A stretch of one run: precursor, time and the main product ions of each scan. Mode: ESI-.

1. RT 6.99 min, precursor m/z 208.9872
-----
78.959	100.00
-----

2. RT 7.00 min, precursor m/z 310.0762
-----
154.064	100.00
110.070	40.28
163.101	27.93
225.099	22.34
78.961	11.17
88.044	11.17
133.011	11.17
138.038	11.17
61.987	5.58
74.025	5.58
96.017	5.58
125.036	5.58
137.036	5.58
146.052	5.58
148.040	5.58
155.045	5.58
155.059	5.58
155.080	5.58
-----

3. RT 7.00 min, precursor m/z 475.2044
-----
145.067	100.00
100.037	66.65
119.036	66.65
154.064	66.65
210.125	66.65
300.046	66.65
307.119	66.65
475.201	66.65
89.028	33.33
96.013	33.33
102.054	33.33
128.038	33.33
141.070	33.33
142.047	33.33
210.133	33.33
214.032	33.33
225.046	33.33
254.114	33.33
-----

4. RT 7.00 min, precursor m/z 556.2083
-----
225.097	100.00
226.099	79.99
197.059	40.00
226.091	40.00
556.214	40.00
89.021	20.00
100.037	20.00
173.825	20.00
195.074	20.00
225.046	20.00
307.107	20.00
346.102	20.00
393.963	20.00
393.977	20.00
535.984	20.00
536.000	20.00
-----

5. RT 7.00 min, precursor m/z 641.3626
-----
641.363	100.00
563.025	17.03
384.973	11.35
611.344	11.35
318.960	5.68
323.089	5.68
366.903	5.68
384.992	5.68
556.224	5.68
563.048	5.68
611.365	5.68
-----

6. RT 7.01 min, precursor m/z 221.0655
-----
43.020	100.00
59.015	100.00
73.026	50.00
-----

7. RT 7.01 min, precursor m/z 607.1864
-----
61.989	100.00
328.127	14.54
607.189	7.98
372.151	6.38
179.055	6.27
341.114	6.10
492.188	6.10
211.035	5.34
255.056	5.34
281.091	5.34
383.128	4.27
171.043	3.20
228.056	3.20
443.133	3.20
184.072	2.13
245.088	2.13
272.078	2.13
341.091	2.13
-----

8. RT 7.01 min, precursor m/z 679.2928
-----
635.261	100.00
61.987	60.02
555.998	60.02
328.124	40.00
578.230	40.00
591.226	40.00
591.257	40.00
607.182	40.00
132.026	20.00
372.146	20.00
448.161	20.00
486.208	20.00
492.185	20.00
559.297	20.00
573.970	20.00
607.199	20.00
635.225	20.00
636.270	20.00
-----

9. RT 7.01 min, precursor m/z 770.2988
-----
225.101	100.00
679.276	6.49
341.112	4.33
154.058	2.17
269.080	2.17
281.081	2.17
443.124	2.17
635.243	2.17
-----

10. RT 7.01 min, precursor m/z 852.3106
-----
307.117	100.00
225.101	15.52
119.037	9.31
425.126	9.31
308.108	6.20
281.091	3.10
383.114	3.10
443.118	3.10
561.113	3.10
631.286	3.10
-----

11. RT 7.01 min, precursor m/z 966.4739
-----
966.474	100.00
307.119	68.46
906.988	13.53
443.130	6.76
852.288	6.76
852.358	6.76
906.045	6.76
-----

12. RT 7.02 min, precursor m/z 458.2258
-----
145.063	100.00
115.055	79.17
428.211	77.63
313.157	49.05
354.208	21.91
283.147	21.45
114.057	19.01
239.152	15.21
242.147	15.21
440.210	15.21
127.051	11.41
180.119	11.41
197.090	11.41
398.208	11.41
73.041	7.60
96.968	7.60
97.044	7.60
167.046	7.60
-----

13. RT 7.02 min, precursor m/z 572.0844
-----
458.220	100.00
572.083	59.28
528.047	31.52
145.063	23.65
308.088	23.65
428.211	23.65
115.047	15.76
154.058	15.76
167.082	15.76
190.070	15.76
239.158	15.76
280.013	15.76
283.144	15.76
313.157	15.76
398.202	15.76
446.051	15.76
452.186	15.76
528.070	15.76
-----

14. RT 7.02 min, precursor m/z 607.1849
-----
61.988	100.00
607.178	15.56
341.104	10.06
281.084	7.73
179.061	5.38
383.114	4.60
443.145	3.68
221.072	2.76
580.232	2.76
-----

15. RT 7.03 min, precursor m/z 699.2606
-----
341.112	100.00
443.145	70.65
154.065	56.64
281.086	47.41
425.123	47.41
179.055	37.92
61.989	28.44
383.108	28.44
607.164	28.44
221.061	18.96
225.095	18.96
383.136	18.96
655.270	18.96
147.035	9.48
184.067	9.48
251.070	9.48
342.101	9.48
443.115	9.48
-----

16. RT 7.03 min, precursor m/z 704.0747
-----
704.075	100.00
341.107	16.85
111.020	11.23
337.037	11.23
337.057	11.23
383.114	11.23
443.130	11.23
672.044	11.23
179.051	5.62
281.084	5.62
344.043	5.62
366.012	5.62
425.114	5.62
438.981	5.62
622.161	5.62
661.081	5.62
699.363	5.62
-----

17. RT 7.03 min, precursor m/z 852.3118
-----
307.112	100.00
704.064	12.87
852.305	12.87
337.047	8.58
119.033	4.29
281.089	4.29
308.112	4.29
341.101	4.29
425.108	4.29
425.140	4.29
443.124	4.29
704.306	4.29
704.351	4.29
-----

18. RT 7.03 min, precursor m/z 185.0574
-----
82.038	100.00
-----

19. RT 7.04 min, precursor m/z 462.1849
-----
145.063	100.00
342.143	50.20
242.081	28.20
104.037	21.37
462.185	18.96
113.036	17.58
127.053	9.99
301.111	8.17
74.025	7.40
96.013	7.06
196.076	5.65
201.054	5.65
300.047	5.65
84.047	4.24
98.022	4.24
171.039	4.24
193.075	4.24
198.094	4.24
-----

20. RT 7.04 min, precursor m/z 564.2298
-----
145.062	100.00
520.205	40.36
242.081	14.53
342.135	10.89
490.192	10.89
113.033	7.26
196.068	7.26
198.092	7.26
224.070	7.26
325.120	7.26
460.151	7.26
460.175	7.26
462.163	7.26
502.189	7.26
534.220	7.26
127.045	3.63
154.064	3.63
177.828	3.63
-----

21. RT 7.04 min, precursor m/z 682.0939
-----
461.200	100.00
341.109	82.37
570.099	65.88
337.045	49.42
240.103	32.94
344.048	32.94
383.120	32.94
398.991	32.94
458.061	32.94
588.118	32.94
179.049	16.47
281.086	16.47
362.048	16.47
399.007	16.47
531.055	16.47
555.986	16.47
556.002	16.47
582.149	16.47
-----

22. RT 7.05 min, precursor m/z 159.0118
-----
59.014	100.00
-----

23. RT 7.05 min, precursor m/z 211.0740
-----
110.074	100.00
78.953	50.00
81.044	50.00
-----

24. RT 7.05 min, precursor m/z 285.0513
-----
78.958	100.00
223.006	100.00
-----

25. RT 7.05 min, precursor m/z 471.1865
-----
154.062	100.00
351.142	28.74
251.084	24.90
190.066	12.38
471.182	7.09
334.113	5.70
189.080	4.28
96.007	2.85
110.077	2.85
126.017	2.85
155.068	2.85
234.047	2.85
268.106	2.85
289.139	2.85
427.220	2.85
453.184	2.85
454.163	2.85
-----

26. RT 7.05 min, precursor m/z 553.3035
-----
553.302	100.00
471.038	39.99
154.060	20.00
159.014	20.00
171.076	20.00
225.080	20.00
251.072	20.00
258.038	20.00
272.046	20.00
339.166	20.00
421.157	20.00
-----

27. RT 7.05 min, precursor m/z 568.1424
-----
306.069	100.00
272.092	32.96
304.064	26.37
179.053	13.18
254.074	13.18
524.251	13.18
553.292	13.18
554.228	13.18
128.032	6.59
143.041	6.59
145.060	6.59
160.001	6.59
177.040	6.59
197.053	6.59
225.091	6.59
254.087	6.59
273.090	6.59
283.092	6.59
-----

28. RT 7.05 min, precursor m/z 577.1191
-----
269.080	100.00
171.004	39.99
207.035	39.99
258.035	39.99
269.064	39.99
272.094	39.99
306.071	39.99
197.051	20.00
225.049	20.00
254.069	20.00
269.011	20.00
272.080	20.00
304.054	20.00
356.179	20.00
403.937	20.00
471.981	20.00
492.204	20.00
577.112	20.00
-----

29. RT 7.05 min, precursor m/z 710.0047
-----
710.012	100.00
666.983	18.63
269.023	9.31
366.018	9.31
577.244	9.31
692.302	9.31
-----

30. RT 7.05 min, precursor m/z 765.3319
-----
765.324	100.00
735.300	27.81
710.297	13.90
717.313	13.90
-----

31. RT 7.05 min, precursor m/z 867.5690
-----
867.563	100.00
765.344	12.74
823.550	12.74
322.143	6.37
735.323	6.37
747.986	6.37
765.289	6.37
-----

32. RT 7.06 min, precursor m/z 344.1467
-----
71.014	100.00
72.992	100.00
115.008	66.65
128.033	66.65
171.076	66.65
199.108	66.65
256.125	66.65
102.051	33.33
146.042	33.33
215.108	33.33
225.042	33.33
238.110	33.33
-----

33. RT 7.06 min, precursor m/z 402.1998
-----
109.042	100.00
145.057	100.00
145.102	100.00
154.065	100.00
225.048	100.00
225.097	100.00
286.188	100.00
372.189	100.00
74.022	50.00
78.954	50.00
96.969	50.00
127.044	50.00
128.033	50.00
154.051	50.00
172.035	50.00
226.116	50.00
249.039	50.00
269.078	50.00
-----

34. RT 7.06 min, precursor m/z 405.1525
-----
285.108	100.00
156.063	20.83
128.030	13.88
146.045	13.88
241.114	13.88
241.122	13.88
96.009	6.94
102.051	6.94
125.039	6.94
149.033	6.94
154.058	6.94
167.044	6.94
179.115	6.94
210.086	6.94
286.112	6.94
405.155	6.94
-----

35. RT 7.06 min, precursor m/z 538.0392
-----
78.961	100.00
128.028	50.00
146.043	50.00
150.037	50.00
174.981	50.00
192.985	50.00
210.998	50.00
272.955	50.00
285.100	50.00
285.119	50.00
344.032	50.00
362.026	50.00
362.066	50.00
405.138	50.00
405.180	50.00
440.053	50.00
494.206	50.00
520.025	50.00
-----

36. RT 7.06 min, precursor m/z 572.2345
-----
572.231	100.00
452.180	79.49
528.202	42.65
308.105	39.11
408.147	38.92
471.181	31.27
280.013	23.46
291.075	23.46
225.046	15.64
236.098	15.64
269.078	15.64
335.105	15.64
351.139	15.64
352.117	15.64
118.049	7.82
134.045	7.82
154.060	7.82
211.006	7.82
-----

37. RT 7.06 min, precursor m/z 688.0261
-----
672.040	100.00
536.967	48.47
575.995	48.47
305.015	32.31
344.035	32.31
366.031	32.31
150.037	16.15
344.045	16.15
362.053	16.15
561.019	16.15
650.043	16.15
651.061	16.15
672.229	16.15
672.339	16.15
673.053	16.15
-----

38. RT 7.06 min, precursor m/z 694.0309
-----
694.025	100.00
560.015	10.15
651.025	10.15
672.054	10.15
688.027	10.15
672.360	6.77
366.018	3.38
445.953	3.38
517.110	3.38
560.028	3.38
651.054	3.38
691.858	3.38
-----

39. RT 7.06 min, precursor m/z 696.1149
-----
696.115	100.00
254.116	15.48
475.195	15.48
576.271	10.32
664.112	10.32
346.050	5.16
408.011	5.16
429.017	5.16
429.063	5.16
552.033	5.16
576.221	5.16
576.292	5.16
582.013	5.16
678.089	5.16
679.067	5.16
694.051	5.16
-----

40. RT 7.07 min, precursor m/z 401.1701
-----
132.031	100.00
145.067	100.00
74.021	50.00
78.957	50.00
166.086	50.00
171.076	50.00
185.046	50.00
187.074	50.00
225.034	50.00
225.091	50.00
313.142	50.00
357.129	50.00
-----

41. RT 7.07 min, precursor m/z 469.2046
-----
225.053	100.00
227.113	75.00
257.122	75.00
183.046	50.00
185.057	50.00
469.201	50.00
128.035	25.00
154.060	25.00
203.065	25.00
226.040	25.00
243.024	25.00
247.050	25.00
269.094	25.00
-----

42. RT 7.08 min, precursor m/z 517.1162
-----
269.075	100.00
225.053	68.46
207.037	47.29
473.080	18.92
141.067	9.46
269.013	9.46
317.992	9.46
376.070	9.46
404.129	9.46
427.078	9.46
455.061	9.46
499.098	9.46
-----

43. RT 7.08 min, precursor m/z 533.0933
-----
225.053	100.00
241.020	39.99
269.075	39.99
326.035	39.99
158.924	20.00
181.055	20.00
207.030	20.00
226.036	20.00
230.985	20.00
236.059	20.00
285.048	20.00
310.042	20.00
360.018	20.00
413.164	20.00
499.223	20.00
-----

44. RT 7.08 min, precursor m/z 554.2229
-----
171.076	100.00
142.046	66.65
83.013	33.33
179.055	33.33
225.044	33.33
225.059	33.33
269.068	33.33
316.043	33.33
326.028	33.33
473.086	33.33
552.462	33.33
-----

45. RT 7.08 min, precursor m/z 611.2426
-----
554.207	100.00
101.025	40.01
119.040	40.01
160.056	40.01
171.078	40.01
220.082	40.01
390.140	40.01
390.151	40.01
100.039	20.01
119.030	20.01
243.024	20.01
555.197	20.01
-----

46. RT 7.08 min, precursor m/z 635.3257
-----
515.296	100.00
635.324	75.34
485.251	37.67
485.267	37.67
554.224	37.67
611.239	37.67
485.282	18.84
545.305	18.84
554.244	18.84
617.299	18.84
-----

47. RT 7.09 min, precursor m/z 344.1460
-----
128.033	100.00
141.065	66.65
153.068	66.65
167.053	66.65
199.110	66.65
242.079	66.65
87.053	33.33
99.008	33.33
123.052	33.33
131.045	33.33
132.029	33.33
167.038	33.33
171.072	33.33
180.076	33.33
181.061	33.33
181.093	33.33
198.076	33.33
198.094	33.33
-----

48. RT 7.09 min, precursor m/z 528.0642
-----
280.020	100.00
528.063	100.00
225.051	75.00
484.231	50.00
484.249	50.00
128.032	25.00
167.038	25.00
300.100	25.00
351.092	25.00
366.970	25.00
399.179	25.00
441.021	25.00
484.268	25.00
-----

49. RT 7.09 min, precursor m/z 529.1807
-----
128.036	100.00
300.110	100.00
192.036	60.01
461.188	39.99
468.158	39.99
511.155	39.99
511.301	39.99
78.961	20.00
129.032	20.00
155.040	20.00
167.035	20.00
167.046	20.00
280.008	20.00
280.029	20.00
281.016	20.00
339.111	20.00
343.108	20.00
366.997	20.00
-----

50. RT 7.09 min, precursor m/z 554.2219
-----
554.218	100.00
529.298	10.35
128.038	6.90
171.074	6.90
225.053	6.90
326.038	6.90
473.093	6.90
128.028	3.45
192.028	3.45
225.019	3.45
248.040	3.45
300.100	3.45
461.158	3.45
511.171	3.45
529.162	3.45
529.188	3.45
530.180	3.45
-----

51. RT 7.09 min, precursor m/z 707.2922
-----
707.285	100.00
554.221	60.30
203.067	40.19
171.083	20.09
185.061	20.09
202.065	20.09
578.243	20.09
663.272	20.09
689.281	20.09
-----

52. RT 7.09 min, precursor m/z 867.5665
-----
867.572	100.00
554.224	3.51
663.276	3.51
707.289	3.51
-----

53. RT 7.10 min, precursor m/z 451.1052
-----
185.057	100.00
203.065	79.98
128.035	60.01
141.064	39.99
225.044	39.99
225.059	39.99
74.023	20.00
78.959	20.00
96.971	20.00
118.052	20.00
229.082	20.00
-----

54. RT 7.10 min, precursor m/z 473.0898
-----
225.053	100.00
128.040	7.22
185.065	7.22
269.076	7.22
207.031	4.81
269.034	4.81
429.238	4.81
114.022	2.41
154.053	2.41
179.049	2.41
181.056	2.41
185.042	2.41
226.053	2.41
247.025	2.41
429.253	2.41
455.185	2.41
-----

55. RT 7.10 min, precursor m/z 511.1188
-----
304.059	100.00
128.033	65.82
272.094	51.51
179.044	26.12
225.046	20.90
306.084	20.90
143.048	15.67
160.006	15.67
175.015	15.67
226.089	15.67
254.083	15.67
74.025	10.45
106.002	10.45
185.048	10.45
197.061	10.45
206.053	10.45
210.091	10.45
225.059	10.45
-----

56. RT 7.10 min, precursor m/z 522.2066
-----
522.209	100.00
358.141	49.95
478.174	49.93
402.163	32.18
258.069	19.85
328.122	14.47
372.146	11.95
228.065	10.89
241.044	10.41
211.037	9.89
340.137	8.98
302.095	6.01
492.203	6.01
272.099	4.80
304.064	4.80
448.161	4.80
461.167	4.80
504.187	4.80
-----

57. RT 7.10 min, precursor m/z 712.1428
-----
561.273	100.00
680.118	74.99
408.006	50.00
680.100	50.00
202.087	25.00
328.117	25.00
333.045	25.00
346.050	25.00
445.022	25.00
478.180	25.00
478.198	25.00
522.184	25.00
543.250	25.00
592.984	25.00
709.900	25.00
-----

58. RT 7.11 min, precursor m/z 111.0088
-----
78.959	100.00
-----

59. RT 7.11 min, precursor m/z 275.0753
-----
115.002	100.00
71.011	33.33
86.024	33.33
116.928	33.33
124.061	33.33
-----

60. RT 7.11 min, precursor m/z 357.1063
-----
357.105	100.00
75.009	50.00
159.030	50.00
177.045	50.00
187.072	50.00
59.015	25.00
74.021	25.00
78.958	25.00
83.022	25.00
87.012	25.00
89.022	25.00
113.066	25.00
119.036	25.00
128.030	25.00
131.041	25.00
144.082	25.00
146.050	25.00
161.039	25.00
-----

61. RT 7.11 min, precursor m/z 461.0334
-----
225.046	100.00
59.011	50.00
75.005	50.00
128.036	50.00
154.060	50.00
161.040	50.00
241.020	50.00
242.108	50.00
357.113	50.00
-----

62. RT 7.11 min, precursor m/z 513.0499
-----
225.019	100.00
269.071	100.00
469.292	100.00
513.054	100.00
177.032	50.00
179.048	50.00
195.068	50.00
225.034	50.00
225.051	50.00
243.020	50.00
247.045	50.00
272.096	50.00
304.049	50.00
305.101	50.00
306.054	50.00
348.971	50.00
368.959	50.00
384.113	50.00
-----

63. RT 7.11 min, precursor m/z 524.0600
-----
243.029	100.00
328.132	100.00
346.113	100.00
360.144	100.00
360.154	100.00
404.152	100.00
464.041	100.00
480.191	100.00
171.002	50.00
197.059	50.00
213.036	50.00
243.042	50.00
258.042	50.00
268.124	50.00
272.087	50.00
280.025	50.00
284.133	50.00
314.138	50.00
-----

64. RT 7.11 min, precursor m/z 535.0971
-----
243.016	100.00
269.073	100.00
314.135	100.00
78.961	50.00
225.049	50.00
258.031	50.00
306.962	50.00
308.981	50.00
360.133	50.00
404.155	50.00
445.046	50.00
480.188	50.00
524.205	50.00
-----

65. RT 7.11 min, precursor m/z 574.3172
-----
326.099	100.00
574.324	100.00
530.274	66.65
455.254	33.33
514.044	33.33
544.299	33.33
-----

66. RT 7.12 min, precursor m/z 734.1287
-----
326.096	100.00
491.057	100.00
-----

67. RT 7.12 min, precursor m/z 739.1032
-----
243.025	100.00
739.096	100.00
473.077	66.67
491.054	66.67
491.063	66.67
575.021	66.67
575.051	66.67
473.105	33.33
491.097	33.33
517.120	33.33
656.990	33.33
679.019	33.33
734.089	33.33
734.112	33.33
736.863	33.33
-----

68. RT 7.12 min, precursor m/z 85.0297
-----
40.021	100.00
-----

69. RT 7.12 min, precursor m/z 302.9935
-----
85.027	100.00
78.963	50.00
111.008	25.00
177.953	25.00
215.155	25.00
-----

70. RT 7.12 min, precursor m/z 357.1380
-----
75.005	100.00
59.016	66.65
78.958	66.65
128.035	66.65
187.074	66.65
87.008	33.33
89.028	33.33
101.021	33.33
115.002	33.33
119.028	33.33
137.041	33.33
141.069	33.33
153.033	33.33
154.062	33.33
161.044	33.33
188.937	33.33
200.104	33.33
223.118	33.33
-----

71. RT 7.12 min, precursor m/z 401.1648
-----
225.053	100.00
78.962	66.65
128.032	66.65
225.034	66.65
228.103	66.65
241.129	66.65
99.022	33.33
113.075	33.33
115.052	33.33
132.023	33.33
146.042	33.33
154.062	33.33
166.099	33.33
171.076	33.33
185.059	33.33
196.998	33.33
242.119	33.33
245.106	33.33
-----

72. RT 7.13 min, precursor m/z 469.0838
-----
225.046	100.00
243.029	57.71
185.059	25.46
203.073	19.09
78.958	12.73
140.036	12.73
181.063	12.73
227.113	12.73
249.088	12.73
305.018	12.73
340.085	12.73
128.035	6.37
183.037	6.37
209.100	6.37
243.099	6.37
268.986	6.37
282.145	6.37
288.998	6.37
-----

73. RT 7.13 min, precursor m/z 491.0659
-----
243.027	100.00
78.958	29.25
225.055	23.25
327.005	13.95
243.097	9.30
154.058	4.65
203.067	4.65
225.099	4.65
290.977	4.65
-----

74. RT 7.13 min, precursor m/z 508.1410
-----
171.006	100.00
243.031	62.11
78.957	35.99
418.115	17.99
120.047	9.00
145.062	9.00
225.044	9.00
251.119	9.00
318.185	9.00
335.094	9.00
340.077	9.00
340.098	9.00
344.979	9.00
358.080	9.00
-----

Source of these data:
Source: Homo sapiens
Mass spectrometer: ABI Sciex 6600 TripleTOF
Strain: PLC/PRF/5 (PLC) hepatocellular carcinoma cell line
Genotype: circLARP2 knockout
Material: Cultured cells
Run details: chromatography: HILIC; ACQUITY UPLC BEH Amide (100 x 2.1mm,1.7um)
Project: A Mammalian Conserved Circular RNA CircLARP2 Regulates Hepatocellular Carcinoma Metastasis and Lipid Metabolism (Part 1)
